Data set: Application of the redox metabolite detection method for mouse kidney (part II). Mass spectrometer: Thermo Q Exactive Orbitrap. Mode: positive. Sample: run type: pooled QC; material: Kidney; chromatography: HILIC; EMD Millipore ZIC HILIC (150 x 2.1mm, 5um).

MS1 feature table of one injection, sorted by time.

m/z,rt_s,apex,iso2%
364.136,193,1.9e5,-
538.164,193,1.6e5,-
794.722,193,1.5e5,-
78.034,193,1.4e5,-
260.149,193,1.3e5,-
136.105,193,1.1e5,-
130.086,195,8.3e5,-
517.430,195,6.6e5,-
477.950,195,6.5e5,-
464.374,195,5.2e5,-
876.801,195,4.2e5,-
874.786,195,3.3e5,-
136.039,195,3.1e5,-
435.301,195,2.4e5,-
74.098,195,2.4e5,-
170.118,195,2.2e5,-
307.223,195,2.1e5,-
312.362,195,1.8e5,-
476.395,195,1.8e5,-
268.202,195,1.6e5,-
157.134,195,1.5e5,-
824.768,195,1.5e5,-
752.559,195,1.3e5,-
178.131,195,1.2e5,-
400.306,195,1.1e5,-
611.185,195,9.9e4,-
572.489,196,6.4e5,-
203.139,196,4.4e5,-
120.066,196,4.3e5,-
244.154,196,4.3e5,-
372.066,196,3.7e5,-
154.050,196,3.5e5,-
848.770,196,3.2e5,-
107.070,196,2.1e5,-
209.154,196,2.0e5,-
167.093,196,1.7e5,-
213.160,196,1.6e5,-
308.279,196,1.5e5,-
744.554,196,1.2e5,-
318.228,196,1.2e5,-
